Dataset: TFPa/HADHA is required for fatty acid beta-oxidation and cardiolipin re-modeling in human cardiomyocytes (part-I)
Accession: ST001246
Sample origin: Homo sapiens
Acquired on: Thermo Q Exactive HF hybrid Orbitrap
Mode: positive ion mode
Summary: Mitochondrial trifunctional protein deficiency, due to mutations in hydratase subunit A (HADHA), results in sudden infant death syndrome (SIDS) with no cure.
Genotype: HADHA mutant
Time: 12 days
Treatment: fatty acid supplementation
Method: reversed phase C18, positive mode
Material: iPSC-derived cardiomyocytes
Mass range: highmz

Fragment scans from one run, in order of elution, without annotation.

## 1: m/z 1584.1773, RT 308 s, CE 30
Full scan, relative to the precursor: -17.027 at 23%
| m/z (Th) | norm. int. |
| --- | --- |
| 71.0729 | 1 |
| 86.0964 | 12 |
| 98.9840 | 1 |
| 124.9996 | 6 |
| 184.0732 | 100 |
| 198.0889 | 1 |
| 304.2131 | 1 |
| 792.5878 | 13 |
| 810.5952 | 1 |
| 1584.1833 | 2 |

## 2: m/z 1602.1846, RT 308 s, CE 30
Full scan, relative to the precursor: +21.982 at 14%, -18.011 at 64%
| m/z (Th) | norm. int. |
| --- | --- |
| 71.0730 | 1 |
| 86.0964 | 11 |
| 98.9844 | 1 |
| 104.1068 | 2 |
| 124.9999 | 6 |
| 184.0733 | 100 |
| 185.0771 | 1 |
| 198.0891 | 2 |
| 304.1947 | 1 |
| 603.5305 | 1 |
| 629.5482 | 1 |
| 792.5887 | 10 |
| 810.6003 | 10 |
| 1602.1769 | 5 |

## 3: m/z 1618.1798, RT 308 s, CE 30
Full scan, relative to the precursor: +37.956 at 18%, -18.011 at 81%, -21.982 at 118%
| m/z (Th) | norm. int. |
| --- | --- |
| 71.0732 | 1 |
| 86.0965 | 12 |
| 98.9844 | 1 |
| 124.9997 | 6 |
| 184.0733 | 100 |
| 304.1966 | 3 |
| 711.8329 | 1 |
| 784.5801 | 7 |
| 808.5865 | 2 |
| 810.5922 | 3 |
| 834.5962 | 8 |
| 1618.1809 | 6 |

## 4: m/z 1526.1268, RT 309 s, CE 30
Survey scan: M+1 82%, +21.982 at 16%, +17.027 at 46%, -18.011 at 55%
| m/z (Th) | norm. int. |
| --- | --- |
| 86.0964 | 9 |
| 124.9998 | 4 |
| 184.0733 | 100 |
| 304.2156 | 3 |
| 716.5557 | 4 |
| 784.5834 | 7 |
| 810.6006 | 9 |
| 1526.1403 | 3 |

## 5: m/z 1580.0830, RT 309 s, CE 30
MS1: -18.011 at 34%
| m/z (Th) | norm. int. |
| --- | --- |
| 79.0544 | 3 |
| 81.0700 | 12 |
| 86.0963 | 16 |
| 91.0548 | 4 |
| 93.0698 | 4 |
| 95.0855 | 13 |
| 121.1013 | 4 |
| 125.0001 | 4 |
| 146.9817 | 4 |
| 184.0734 | 100 |
| 185.0767 | 11 |
| 304.2264 | 7 |
| 339.2891 | 4 |
| 601.5191 | 57 |
| 602.5214 | 46 |
| 625.5156 | 15 |
| 626.5204 | 11 |
| 785.5825 | 4 |

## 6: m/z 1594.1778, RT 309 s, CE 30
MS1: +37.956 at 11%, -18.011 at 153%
| m/z (Th) | norm. int. |
| --- | --- |
| 71.0731 | 2 |
| 86.0965 | 11 |
| 98.9842 | 1 |
| 104.1069 | 2 |
| 124.9997 | 6 |
| 184.0733 | 100 |
| 198.0887 | 2 |
| 304.2255 | 2 |
| 784.5829 | 12 |
| 810.6006 | 13 |
| 1594.1763 | 7 |

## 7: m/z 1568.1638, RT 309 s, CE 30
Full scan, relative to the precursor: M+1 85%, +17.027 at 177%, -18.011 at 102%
| m/z (Th) | norm. int. |
| --- | --- |
| 86.0964 | 9 |
| 124.9998 | 5 |
| 184.0733 | 100 |
| 185.0764 | 2 |
| 304.2233 | 2 |
| 758.5700 | 5 |
| 784.5882 | 10 |
| 810.5981 | 5 |
| 1568.1603 | 7 |

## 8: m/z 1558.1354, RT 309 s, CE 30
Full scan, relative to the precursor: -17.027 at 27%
| m/z (Th) | norm. int. |
| --- | --- |
| 81.0698 | 1 |
| 86.0965 | 9 |
| 125.0000 | 4 |
| 184.0733 | 100 |
| 185.0770 | 2 |
| 304.2247 | 2 |
| 601.5186 | 5 |
| 602.5241 | 6 |
| 603.5230 | 4 |
| 766.5754 | 7 |
| 784.5832 | 2 |
| 792.5878 | 10 |
| 810.6028 | 3 |
| 1558.1462 | 5 |

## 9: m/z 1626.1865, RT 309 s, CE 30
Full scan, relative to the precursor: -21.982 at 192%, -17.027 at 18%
| m/z (Th) | norm. int. |
| --- | --- |
| 71.0731 | 1 |
| 86.0964 | 14 |
| 104.1070 | 1 |
| 124.9998 | 7 |
| 184.0733 | 100 |
| 304.2177 | 2 |
| 603.5344 | 1 |
| 653.5427 | 2 |
| 792.5873 | 9 |
| 834.6003 | 11 |
| 1626.1648 | 3 |

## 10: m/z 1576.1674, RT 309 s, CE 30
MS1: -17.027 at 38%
| m/z (Th) | norm. int. |
| --- | --- |
| 71.0730 | 1 |
| 86.0964 | 11 |
| 98.9843 | 1 |
| 104.1068 | 1 |
| 124.9998 | 6 |
| 184.0733 | 100 |
| 198.0891 | 1 |
| 304.1990 | 1 |
| 766.5664 | 2 |
| 784.5859 | 6 |
| 792.5900 | 7 |
| 810.6006 | 4 |
| 834.6021 | 2 |
| 1576.1648 | 5 |

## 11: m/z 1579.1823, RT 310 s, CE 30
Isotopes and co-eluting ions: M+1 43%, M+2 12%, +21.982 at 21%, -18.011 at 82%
| m/z (Th) | norm. int. |
| --- | --- |
| 71.0728 | 1 |
| 86.0965 | 13 |
| 98.9844 | 1 |
| 104.1069 | 2 |
| 124.9998 | 7 |
| 184.0733 | 100 |
| 185.0768 | 8 |
| 186.0777 | 1 |
| 198.0888 | 1 |
| 207.9982 | 1 |
| 304.2025 | 2 |
| 768.5883 | 6 |
| 769.5925 | 6 |
| 810.5991 | 3 |
| 811.6094 | 3 |
| 1579.1880 | 5 |

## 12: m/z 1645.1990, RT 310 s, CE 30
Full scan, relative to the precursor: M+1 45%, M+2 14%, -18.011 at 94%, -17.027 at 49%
| m/z (Th) | norm. int. |
| --- | --- |
| 86.0965 | 9 |
| 104.1069 | 1 |
| 124.9997 | 4 |
| 146.9817 | 1 |
| 184.0733 | 100 |
| 185.0771 | 5 |
| 304.1985 | 3 |
| 810.5987 | 7 |
| 811.6048 | 6 |
| 834.6003 | 7 |
| 835.6096 | 6 |
| 1645.1896 | 6 |

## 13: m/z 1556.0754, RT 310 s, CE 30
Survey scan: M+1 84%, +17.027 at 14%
| m/z (Th) | norm. int. |
| --- | --- |
| 81.0698 | 5 |
| 83.0856 | 4 |
| 86.0965 | 12 |
| 93.0698 | 2 |
| 95.0853 | 5 |
| 121.1008 | 4 |
| 124.9995 | 7 |
| 135.1164 | 2 |
| 146.9814 | 4 |
| 184.0733 | 100 |
| 185.0769 | 2 |
| 304.2150 | 5 |
| 601.5181 | 48 |
| 629.5483 | 2 |
| 746.5638 | 4 |
| 755.4986 | 2 |
| 810.5945 | 5 |
| 814.5630 | 6 |

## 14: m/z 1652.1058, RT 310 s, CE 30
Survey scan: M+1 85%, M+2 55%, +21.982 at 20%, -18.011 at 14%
| m/z (Th) | norm. int. |
| --- | --- |
| 70.7187 | 3 |
| 81.0700 | 6 |
| 85.1012 | 4 |
| 86.0965 | 14 |
| 93.0698 | 4 |
| 95.0855 | 6 |
| 125.0005 | 6 |
| 131.0850 | 3 |
| 146.9817 | 4 |
| 184.0733 | 100 |
| 266.4424 | 3 |
| 304.2067 | 20 |
| 629.5498 | 57 |
| 653.5503 | 70 |
| 712.0442 | 4 |
| 712.1750 | 5 |
| 755.4938 | 3 |
| 814.5699 | 12 |

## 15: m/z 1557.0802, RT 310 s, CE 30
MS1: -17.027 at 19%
| m/z (Th) | norm. int. |
| --- | --- |
| 81.0698 | 6 |
| 86.0965 | 14 |
| 95.0851 | 3 |
| 121.1013 | 2 |
| 124.9998 | 3 |
| 146.9810 | 3 |
| 184.0732 | 100 |
| 185.0769 | 7 |
| 304.1931 | 5 |
| 304.2334 | 3 |
| 601.5174 | 37 |
| 602.5211 | 31 |
| 746.5643 | 3 |
| 747.5715 | 6 |
| 810.5963 | 6 |
| 811.6046 | 6 |
| 814.5653 | 3 |
| 815.5721 | 3 |

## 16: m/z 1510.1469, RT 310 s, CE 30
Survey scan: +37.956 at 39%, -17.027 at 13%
| m/z (Th) | norm. int. |
| --- | --- |
| 86.0964 | 9 |
| 104.1076 | 1 |
| 124.9995 | 3 |
| 184.0733 | 100 |
| 185.0764 | 2 |
| 304.1917 | 1 |
| 304.2285 | 1 |
| 718.5720 | 3 |
| 742.5771 | 2 |
| 768.5882 | 13 |
| 792.5914 | 1 |

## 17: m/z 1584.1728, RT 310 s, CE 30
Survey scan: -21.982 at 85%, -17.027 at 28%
| m/z (Th) | norm. int. |
| --- | --- |
| 86.0964 | 11 |
| 124.9999 | 5 |
| 184.0733 | 100 |
| 185.0768 | 6 |
| 304.1954 | 2 |
| 792.5895 | 9 |
| 793.5953 | 9 |
| 810.6010 | 3 |
| 811.6098 | 3 |

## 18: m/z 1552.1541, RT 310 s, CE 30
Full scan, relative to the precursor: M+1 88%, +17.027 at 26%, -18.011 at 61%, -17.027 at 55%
| m/z (Th) | norm. int. |
| --- | --- |
| 71.0731 | 1 |
| 86.0964 | 11 |
| 104.1067 | 1 |
| 124.9999 | 5 |
| 184.0733 | 100 |
| 185.0766 | 2 |
| 198.0897 | 1 |
| 304.2068 | 1 |
| 742.5709 | 2 |
| 768.5904 | 5 |
| 784.5805 | 4 |
| 810.6036 | 9 |
| 1552.1570 | 5 |

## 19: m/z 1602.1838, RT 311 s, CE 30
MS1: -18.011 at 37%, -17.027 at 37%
| m/z (Th) | norm. int. |
| --- | --- |
| 71.0729 | 1 |
| 86.0964 | 12 |
| 104.1070 | 1 |
| 124.9998 | 7 |
| 184.0733 | 100 |
| 198.0887 | 1 |
| 304.2233 | 1 |
| 768.5893 | 2 |
| 792.5887 | 8 |
| 810.6011 | 9 |
| 834.5985 | 1 |
| 1602.1782 | 5 |

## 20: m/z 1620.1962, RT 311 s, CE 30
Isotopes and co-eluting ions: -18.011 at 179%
| m/z (Th) | norm. int. |
| --- | --- |
| 86.0963 | 11 |
| 98.9844 | 1 |
| 104.1069 | 1 |
| 124.9997 | 7 |
| 184.0733 | 100 |
| 185.0763 | 6 |
| 304.2000 | 3 |
| 711.9451 | 1 |
| 810.6004 | 17 |
| 811.6035 | 15 |

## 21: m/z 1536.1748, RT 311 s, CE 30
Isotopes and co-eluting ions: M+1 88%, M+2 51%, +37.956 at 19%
| m/z (Th) | norm. int. |
| --- | --- |
| 71.0730 | 1 |
| 86.0963 | 11 |
| 104.1067 | 2 |
| 124.9997 | 6 |
| 184.0733 | 100 |
| 185.0765 | 3 |
| 198.0892 | 1 |
| 304.1890 | 1 |
| 768.5875 | 15 |
| 793.5865 | 2 |
| 794.5923 | 1 |
| 1536.1666 | 4 |

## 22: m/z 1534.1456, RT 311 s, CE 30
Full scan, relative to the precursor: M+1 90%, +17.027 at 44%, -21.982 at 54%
| m/z (Th) | norm. int. |
| --- | --- |
| 86.0965 | 12 |
| 125.0000 | 5 |
| 184.0733 | 100 |
| 304.2057 | 4 |
| 742.5717 | 3 |
| 766.5700 | 3 |
| 768.5846 | 7 |
| 792.5891 | 10 |
| 1534.1294 | 3 |

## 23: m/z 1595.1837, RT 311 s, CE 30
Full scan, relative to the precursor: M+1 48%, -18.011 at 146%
| m/z (Th) | norm. int. |
| --- | --- |
| 86.0964 | 12 |
| 104.1073 | 1 |
| 124.9998 | 6 |
| 146.9821 | 1 |
| 184.0733 | 100 |
| 185.0761 | 7 |
| 198.0898 | 1 |
| 304.1917 | 2 |
| 304.2297 | 2 |
| 784.5814 | 3 |
| 785.5831 | 4 |
| 810.5966 | 4 |
| 811.5933 | 4 |

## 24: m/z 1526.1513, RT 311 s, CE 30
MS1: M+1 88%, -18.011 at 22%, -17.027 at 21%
| m/z (Th) | norm. int. |
| --- | --- |
| 86.0964 | 11 |
| 124.9994 | 6 |
| 184.0734 | 100 |
| 282.6251 | 1 |
| 304.1874 | 2 |
| 304.2280 | 2 |
| 434.0438 | 1 |
| 742.5739 | 1 |
| 758.5592 | 1 |
| 768.5840 | 2 |
| 784.5764 | 5 |
| 1526.1498 | 2 |

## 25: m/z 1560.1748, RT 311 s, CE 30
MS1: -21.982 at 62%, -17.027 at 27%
| m/z (Th) | norm. int. |
| --- | --- |
| 71.0728 | 1 |
| 86.0964 | 10 |
| 104.1069 | 1 |
| 124.9999 | 5 |
| 184.0733 | 100 |
| 185.0766 | 1 |
| 198.0895 | 1 |
| 768.5889 | 12 |
| 792.5905 | 6 |
| 1560.1730 | 4 |

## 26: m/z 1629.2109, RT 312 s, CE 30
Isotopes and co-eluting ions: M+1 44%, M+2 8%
| m/z (Th) | norm. int. |
| --- | --- |
| 86.0964 | 14 |
| 104.1069 | 1 |
| 125.0000 | 7 |
| 146.9819 | 1 |
| 184.0733 | 100 |
| 185.0768 | 7 |
| 198.0894 | 1 |
| 304.2025 | 3 |
| 629.5487 | 2 |
| 768.5977 | 4 |
| 769.5872 | 3 |
| 861.6115 | 2 |
| 1629.2034 | 1 |

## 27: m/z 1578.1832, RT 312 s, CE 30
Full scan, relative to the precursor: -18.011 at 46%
| m/z (Th) | norm. int. |
| --- | --- |
| 71.0729 | 1 |
| 86.0964 | 10 |
| 104.1069 | 2 |
| 124.9999 | 7 |
| 184.0733 | 100 |
| 185.0767 | 2 |
| 198.0890 | 2 |
| 304.2257 | 1 |
| 768.5908 | 9 |
| 794.6010 | 1 |
| 810.6013 | 5 |
| 1578.1829 | 5 |

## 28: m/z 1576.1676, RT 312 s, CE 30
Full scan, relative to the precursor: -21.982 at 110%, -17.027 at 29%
| m/z (Th) | norm. int. |
| --- | --- |
| 86.0964 | 10 |
| 104.1065 | 1 |
| 124.9993 | 5 |
| 184.0734 | 100 |
| 304.2064 | 5 |
| 766.5629 | 2 |
| 768.5854 | 1 |
| 784.5801 | 6 |
| 792.5861 | 7 |
| 810.6011 | 5 |
| 834.5867 | 1 |
| 1576.1488 | 6 |

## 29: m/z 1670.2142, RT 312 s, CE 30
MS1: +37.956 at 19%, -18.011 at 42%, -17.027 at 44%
| m/z (Th) | norm. int. |
| --- | --- |
| 71.0734 | 1 |
| 86.0965 | 11 |
| 104.1077 | 1 |
| 124.9999 | 4 |
| 184.0734 | 100 |
| 304.2019 | 5 |
| 546.9401 | 1 |
| 712.2159 | 1 |
| 810.5982 | 6 |
| 832.5778 | 1 |
| 860.6157 | 7 |
| 1670.2051 | 4 |

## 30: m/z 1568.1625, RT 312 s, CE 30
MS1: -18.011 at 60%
| m/z (Th) | norm. int. |
| --- | --- |
| 86.0964 | 11 |
| 125.0002 | 4 |
| 167.7200 | 1 |
| 184.0733 | 100 |
| 198.0915 | 1 |
| 304.2196 | 4 |
| 356.6267 | 1 |
| 363.8799 | 1 |
| 412.7896 | 1 |
| 758.5700 | 2 |
| 784.5818 | 15 |
| 810.5981 | 2 |
| 1568.1523 | 7 |

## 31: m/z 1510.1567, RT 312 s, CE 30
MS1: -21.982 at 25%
| m/z (Th) | norm. int. |
| --- | --- |
| 86.0965 | 12 |
| 125.0002 | 6 |
| 184.0734 | 100 |
| 304.2181 | 5 |
| 535.2435 | 1 |
| 712.9384 | 2 |
| 742.5710 | 5 |
| 768.5954 | 12 |
| 794.6014 | 1 |

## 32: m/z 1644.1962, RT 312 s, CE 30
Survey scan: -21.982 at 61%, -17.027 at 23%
| m/z (Th) | norm. int. |
| --- | --- |
| 86.0964 | 13 |
| 104.9245 | 1 |
| 124.9997 | 5 |
| 133.9249 | 1 |
| 147.1776 | 1 |
| 184.0733 | 100 |
| 205.0528 | 1 |
| 255.9769 | 1 |
| 304.2025 | 7 |
| 347.9596 | 1 |
| 713.0384 | 3 |
| 784.5823 | 9 |
| 810.5974 | 3 |
| 860.6178 | 9 |
| 1429.0154 | 1 |
| 1644.1786 | 5 |

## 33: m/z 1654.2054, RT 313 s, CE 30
| m/z (Th) | norm. int. |
| --- | --- |
| 79.0542 | 1 |
| 86.0964 | 12 |
| 124.9998 | 5 |
| 127.3443 | 1 |
| 184.0733 | 100 |
| 304.1946 | 4 |
| 365.5846 | 1 |
| 629.5479 | 2 |
| 655.5616 | 2 |
| 794.6013 | 11 |
| 860.6091 | 6 |
| 1335.7616 | 1 |
| 1654.1929 | 5 |

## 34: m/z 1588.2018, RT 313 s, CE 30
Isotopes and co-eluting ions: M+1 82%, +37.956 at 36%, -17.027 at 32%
| m/z (Th) | norm. int. |
| --- | --- |
| 86.0964 | 8 |
| 104.1069 | 1 |
| 124.9998 | 6 |
| 184.0733 | 100 |
| 185.0767 | 3 |
| 198.0894 | 2 |
| 304.2006 | 2 |
| 794.6031 | 21 |
| 808.6166 | 1 |
| 1588.2222 | 5 |

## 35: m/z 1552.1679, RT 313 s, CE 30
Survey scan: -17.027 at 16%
| m/z (Th) | norm. int. |
| --- | --- |
| 86.0964 | 10 |
| 104.1068 | 2 |
| 124.9999 | 5 |
| 184.0733 | 100 |
| 198.0888 | 2 |
| 304.2100 | 2 |
| 742.5707 | 2 |
| 768.5884 | 8 |
| 784.5872 | 5 |
| 794.5980 | 1 |
| 810.5975 | 3 |
| 1552.1631 | 5 |

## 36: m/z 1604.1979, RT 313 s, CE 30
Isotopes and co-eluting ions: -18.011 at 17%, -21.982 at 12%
| m/z (Th) | norm. int. |
| --- | --- |
| 71.0731 | 1 |
| 86.0964 | 12 |
| 98.9841 | 1 |
| 104.1071 | 2 |
| 124.9998 | 7 |
| 184.0733 | 100 |
| 185.0761 | 1 |
| 198.0891 | 2 |
| 794.6064 | 10 |
| 810.6003 | 6 |
| 1604.1970 | 4 |

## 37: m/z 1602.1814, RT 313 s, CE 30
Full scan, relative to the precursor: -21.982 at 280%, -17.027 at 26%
| m/z (Th) | norm. int. |
| --- | --- |
| 86.0964 | 11 |
| 124.9997 | 5 |
| 184.0733 | 100 |
| 304.1874 | 2 |
| 304.2280 | 3 |
| 792.5908 | 7 |
| 810.6009 | 7 |
| 860.6038 | 1 |

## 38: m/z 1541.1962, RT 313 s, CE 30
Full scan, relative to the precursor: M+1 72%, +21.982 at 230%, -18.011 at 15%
| m/z (Th) | norm. int. |
| --- | --- |
| 86.0964 | 11 |
| 124.9999 | 6 |
| 184.0734 | 100 |
| 185.0769 | 1 |
| 304.2220 | 1 |
| 731.6046 | 4 |
| 810.6025 | 6 |
| 993.6517 | 2 |
| 1541.1877 | 4 |

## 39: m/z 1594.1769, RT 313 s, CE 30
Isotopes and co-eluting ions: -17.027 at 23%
| m/z (Th) | norm. int. |
| --- | --- |
| 71.0729 | 1 |
| 86.0964 | 11 |
| 98.9843 | 1 |
| 104.1070 | 1 |
| 124.9998 | 6 |
| 184.0733 | 100 |
| 198.0885 | 2 |
| 784.5842 | 12 |
| 810.5997 | 12 |
| 1594.1770 | 7 |

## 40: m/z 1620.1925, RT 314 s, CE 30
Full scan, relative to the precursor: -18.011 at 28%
| m/z (Th) | norm. int. |
| --- | --- |
| 71.0731 | 1 |
| 86.0964 | 12 |
| 104.1071 | 2 |
| 124.9998 | 7 |
| 184.0733 | 100 |
| 198.0889 | 1 |
| 810.6003 | 19 |
| 824.6169 | 1 |
| 1620.1884 | 5 |

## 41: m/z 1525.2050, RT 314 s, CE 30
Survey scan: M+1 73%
| m/z (Th) | norm. int. |
| --- | --- |
| 86.0964 | 9 |
| 104.1067 | 2 |
| 124.9998 | 5 |
| 184.0733 | 100 |
| 198.0889 | 1 |
| 731.6048 | 4 |
| 794.6055 | 11 |
| 1525.1936 | 4 |

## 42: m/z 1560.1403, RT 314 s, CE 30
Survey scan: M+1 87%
| m/z (Th) | norm. int. |
| --- | --- |
| 86.0964 | 10 |
| 125.0000 | 6 |
| 184.0733 | 100 |
| 185.0772 | 1 |
| 304.1944 | 3 |
| 768.5923 | 1 |
| 794.6052 | 13 |

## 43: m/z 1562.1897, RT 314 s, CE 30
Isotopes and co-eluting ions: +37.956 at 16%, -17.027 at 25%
| m/z (Th) | norm. int. |
| --- | --- |
| 86.0965 | 15 |
| 104.1070 | 2 |
| 124.9998 | 5 |
| 146.9820 | 1 |
| 184.0732 | 100 |
| 185.0767 | 7 |
| 198.0890 | 1 |
| 304.2243 | 4 |
| 361.2734 | 5 |
| 364.2627 | 2 |
| 570.5182 | 3 |
| 694.5125 | 1 |
| 753.5896 | 2 |
| 768.5844 | 4 |
| 769.5893 | 5 |
| 794.6111 | 6 |
| 795.6050 | 5 |
| 832.5719 | 1 |

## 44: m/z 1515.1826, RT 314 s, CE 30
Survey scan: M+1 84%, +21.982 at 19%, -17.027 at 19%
| m/z (Th) | norm. int. |
| --- | --- |
| 71.0730 | 1 |
| 86.0964 | 11 |
| 98.9840 | 1 |
| 104.1070 | 2 |
| 124.9998 | 6 |
| 184.0733 | 100 |
| 198.0889 | 1 |
| 304.2119 | 1 |
| 731.6073 | 5 |
| 784.5859 | 7 |
| 967.6458 | 1 |
| 1515.1836 | 3 |

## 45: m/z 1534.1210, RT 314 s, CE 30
| m/z (Th) | norm. int. |
| --- | --- |
| 86.0964 | 9 |
| 104.1069 | 1 |
| 124.9998 | 5 |
| 184.0733 | 100 |
| 185.0767 | 7 |
| 810.6007 | 9 |
| 811.6042 | 12 |

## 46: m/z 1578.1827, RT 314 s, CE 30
| m/z (Th) | norm. int. |
| --- | --- |
| 86.0964 | 10 |
| 98.9844 | 1 |
| 104.1069 | 2 |
| 124.9998 | 5 |
| 184.0733 | 100 |
| 185.0769 | 1 |
| 198.0889 | 2 |
| 768.5888 | 3 |
| 784.5853 | 5 |
| 794.6052 | 9 |
| 810.6002 | 2 |
| 1578.1840 | 5 |

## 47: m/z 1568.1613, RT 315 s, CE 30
| m/z (Th) | norm. int. |
| --- | --- |
| 71.0730 | 1 |
| 86.0964 | 10 |
| 104.1070 | 1 |
| 124.9999 | 5 |
| 184.0733 | 100 |
| 304.2097 | 1 |
| 758.5688 | 2 |
| 784.5847 | 16 |
| 798.5923 | 1 |
| 810.5999 | 2 |
| 1568.1604 | 5 |

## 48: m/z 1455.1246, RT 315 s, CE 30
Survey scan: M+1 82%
| m/z (Th) | norm. int. |
| --- | --- |
| 86.0964 | 7 |
| 124.9997 | 3 |
| 184.0733 | 100 |
| 304.2220 | 1 |
| 731.6057 | 9 |

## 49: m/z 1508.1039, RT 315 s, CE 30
| m/z (Th) | norm. int. |
| --- | --- |
| 86.0964 | 8 |
| 124.9999 | 4 |
| 184.0733 | 100 |
| 784.5848 | 27 |

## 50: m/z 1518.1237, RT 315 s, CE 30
| m/z (Th) | norm. int. |
| --- | --- |
| 71.0729 | 1 |
| 86.0964 | 9 |
| 104.1069 | 1 |
| 125.0000 | 5 |
| 184.0733 | 100 |
| 185.0769 | 3 |
| 304.2144 | 1 |
| 794.6056 | 16 |

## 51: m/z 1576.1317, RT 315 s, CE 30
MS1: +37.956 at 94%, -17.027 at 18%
| m/z (Th) | norm. int. |
| --- | --- |
| 86.0964 | 7 |
| 124.9998 | 4 |
| 184.0733 | 100 |
| 304.2141 | 2 |
| 810.6005 | 19 |

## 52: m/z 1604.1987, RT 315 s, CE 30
| m/z (Th) | norm. int. |
| --- | --- |
| 71.0730 | 1 |
| 86.0964 | 11 |
| 98.9843 | 1 |
| 104.1070 | 2 |
| 124.9999 | 6 |
| 184.0733 | 100 |
| 185.0769 | 6 |
| 198.0885 | 1 |
| 794.6055 | 10 |
| 795.6091 | 10 |
| 810.6003 | 5 |
| 811.6031 | 5 |

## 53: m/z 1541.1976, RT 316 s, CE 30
| m/z (Th) | norm. int. |
| --- | --- |
| 71.0730 | 1 |
| 86.0964 | 10 |
| 98.9842 | 1 |
| 104.1070 | 2 |
| 124.9998 | 6 |
| 184.0733 | 100 |
| 198.0885 | 1 |
| 731.6051 | 5 |
| 810.6000 | 7 |
| 993.6645 | 1 |
| 1541.1941 | 3 |

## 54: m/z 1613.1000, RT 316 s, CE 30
| m/z (Th) | norm. int. |
| --- | --- |
| 79.0543 | 10 |
| 81.0698 | 11 |
| 93.0696 | 14 |
| 95.0856 | 5 |
| 105.0700 | 5 |
| 119.0854 | 13 |
| 121.1009 | 5 |
| 129.0549 | 5 |
| 133.1011 | 10 |
| 184.0729 | 21 |
| 203.1802 | 10 |
| 266.2846 | 11 |
| 304.2055 | 15 |
| 361.2733 | 100 |
| 362.2778 | 37 |
| 364.2607 | 44 |
| 365.2645 | 14 |
| 583.5019 | 12 |

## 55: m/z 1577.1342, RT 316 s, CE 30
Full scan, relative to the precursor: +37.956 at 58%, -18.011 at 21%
| m/z (Th) | norm. int. |
| --- | --- |
| 86.0964 | 8 |
| 124.9997 | 5 |
| 184.0733 | 100 |
| 185.0776 | 6 |
| 304.1861 | 1 |
| 304.2243 | 2 |
| 810.6011 | 11 |
| 811.6033 | 10 |

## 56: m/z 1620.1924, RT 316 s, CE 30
| m/z (Th) | norm. int. |
| --- | --- |
| 71.0730 | 1 |
| 86.0964 | 11 |
| 98.9840 | 1 |
| 104.1069 | 1 |
| 124.9998 | 6 |
| 184.0732 | 100 |
| 198.0892 | 1 |
| 810.5998 | 19 |
| 1620.1897 | 4 |

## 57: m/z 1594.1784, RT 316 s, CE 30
| m/z (Th) | norm. int. |
| --- | --- |
| 71.0730 | 1 |
| 86.0964 | 10 |
| 98.9845 | 1 |
| 104.1070 | 2 |
| 124.9997 | 5 |
| 184.0732 | 100 |
| 185.0767 | 6 |
| 198.0888 | 1 |
| 784.5845 | 7 |
| 785.5882 | 6 |
| 810.6005 | 6 |
| 811.6038 | 6 |

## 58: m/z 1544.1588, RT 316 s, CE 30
| m/z (Th) | norm. int. |
| --- | --- |
| 71.0730 | 1 |
| 86.0964 | 11 |
| 98.9842 | 1 |
| 104.1071 | 1 |
| 124.9998 | 6 |
| 184.0732 | 100 |
| 185.0765 | 1 |
| 198.0891 | 2 |
| 734.5689 | 9 |
| 810.5998 | 9 |
| 1544.1627 | 6 |

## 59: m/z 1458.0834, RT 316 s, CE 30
| m/z (Th) | norm. int. |
| --- | --- |
| 86.0964 | 8 |
| 124.9998 | 4 |
| 184.0732 | 100 |
| 734.5686 | 22 |

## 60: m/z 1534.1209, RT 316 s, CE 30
| m/z (Th) | norm. int. |
| --- | --- |
| 86.0964 | 8 |
| 124.9998 | 4 |
| 184.0733 | 100 |
| 810.6001 | 20 |

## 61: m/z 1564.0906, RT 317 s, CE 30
| m/z (Th) | norm. int. |
| --- | --- |
| 79.0543 | 11 |
| 81.0699 | 16 |
| 91.0542 | 14 |
| 93.0699 | 11 |
| 95.0856 | 15 |
| 105.0698 | 9 |
| 107.0855 | 8 |
| 119.0855 | 11 |
| 133.1012 | 7 |
| 184.0733 | 11 |
| 203.1792 | 10 |
| 266.2845 | 12 |
| 279.2679 | 9 |
| 361.2734 | 100 |
| 364.2609 | 54 |
| 583.5076 | 14 |
| 655.5657 | 27 |
| 724.5253 | 10 |

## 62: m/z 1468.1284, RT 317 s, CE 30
| m/z (Th) | norm. int. |
| --- | --- |
| 71.0730 | 1 |
| 86.0964 | 10 |
| 104.1070 | 1 |
| 124.9998 | 5 |
| 184.0732 | 100 |
| 198.0889 | 1 |
| 734.5690 | 18 |
| 1468.1306 | 7 |

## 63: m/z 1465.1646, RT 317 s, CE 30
| m/z (Th) | norm. int. |
| --- | --- |
| 86.0964 | 10 |
| 98.9845 | 1 |
| 104.1073 | 2 |
| 124.9998 | 5 |
| 184.0733 | 100 |
| 198.0889 | 1 |
| 731.6061 | 7 |
| 734.5693 | 9 |
| 917.6329 | 2 |
| 1465.1672 | 4 |

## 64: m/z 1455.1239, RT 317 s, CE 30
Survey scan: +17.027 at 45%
| m/z (Th) | norm. int. |
| --- | --- |
| 86.0965 | 6 |
| 124.9998 | 3 |
| 184.0733 | 100 |
| 304.2068 | 2 |
| 731.6046 | 10 |

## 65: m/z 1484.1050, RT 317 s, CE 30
| m/z (Th) | norm. int. |
| --- | --- |
| 86.0964 | 8 |
| 124.9997 | 4 |
| 184.0733 | 100 |
| 185.0768 | 7 |
| 734.5688 | 12 |
| 735.5724 | 10 |

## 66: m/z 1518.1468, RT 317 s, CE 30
| m/z (Th) | norm. int. |
| --- | --- |
| 86.0964 | 10 |
| 104.1070 | 1 |
| 124.9997 | 5 |
| 184.0732 | 100 |
| 198.0890 | 1 |
| 652.5380 | 1 |
| 734.5688 | 9 |
| 784.5840 | 9 |
| 1518.1409 | 6 |

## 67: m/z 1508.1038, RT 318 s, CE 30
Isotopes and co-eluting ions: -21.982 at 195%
| m/z (Th) | norm. int. |
| --- | --- |
| 86.0964 | 9 |
| 124.9998 | 4 |
| 146.9817 | 2 |
| 184.0732 | 100 |
| 304.2148 | 3 |
| 784.5838 | 18 |

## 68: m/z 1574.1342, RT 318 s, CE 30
| m/z (Th) | norm. int. |
| --- | --- |
| 86.0964 | 9 |
| 124.9999 | 4 |
| 184.0732 | 100 |
| 185.0765 | 7 |
| 734.5687 | 11 |
| 735.5723 | 9 |

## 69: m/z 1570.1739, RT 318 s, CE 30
| m/z (Th) | norm. int. |
| --- | --- |
| 71.0731 | 1 |
| 86.0964 | 11 |
| 98.9842 | 1 |
| 104.1070 | 1 |
| 124.9997 | 6 |
| 184.0732 | 100 |
| 198.0889 | 1 |
| 734.5685 | 11 |
| 836.6157 | 13 |
| 1570.1754 | 8 |

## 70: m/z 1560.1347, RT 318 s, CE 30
| m/z (Th) | norm. int. |
| --- | --- |
| 86.0964 | 9 |
| 124.9998 | 6 |
| 184.0733 | 100 |
| 185.0766 | 6 |
| 304.2146 | 2 |
| 810.5985 | 11 |
| 811.6024 | 11 |
| 836.6166 | 4 |
| 837.6225 | 4 |

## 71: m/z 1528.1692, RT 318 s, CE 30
| m/z (Th) | norm. int. |
| --- | --- |
| 86.0964 | 10 |
| 104.1070 | 1 |
| 124.9998 | 4 |
| 184.0733 | 100 |
| 185.0766 | 7 |
| 186.0784 | 1 |
| 198.0888 | 1 |
| 734.5706 | 8 |
| 735.5728 | 7 |
| 736.5766 | 3 |
| 794.6041 | 7 |
| 1528.1665 | 3 |

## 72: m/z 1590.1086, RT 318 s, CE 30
| m/z (Th) | norm. int. |
| --- | --- |
| 79.0543 | 23 |
| 81.0699 | 34 |
| 91.0543 | 27 |
| 93.0698 | 25 |
| 95.0855 | 31 |
| 105.0702 | 20 |
| 119.0858 | 23 |
| 121.1013 | 17 |
| 133.1011 | 16 |
| 361.2736 | 100 |
| 362.2774 | 35 |
| 364.2618 | 21 |
| 387.2894 | 57 |
| 388.2903 | 24 |
| 390.2762 | 52 |
| 391.2799 | 17 |
| 655.5645 | 23 |
| 656.5658 | 19 |

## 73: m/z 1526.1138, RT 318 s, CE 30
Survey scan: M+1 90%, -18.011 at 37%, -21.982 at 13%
| m/z (Th) | norm. int. |
| --- | --- |
| 86.0964 | 8 |
| 104.1068 | 1 |
| 124.9998 | 4 |
| 184.0732 | 100 |
| 734.5690 | 19 |
| 792.5875 | 2 |
| 1526.1365 | 1 |

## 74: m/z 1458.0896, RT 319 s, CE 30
| m/z (Th) | norm. int. |
| --- | --- |
| 86.0964 | 8 |
| 124.9998 | 4 |
| 184.0733 | 100 |
| 734.5691 | 24 |
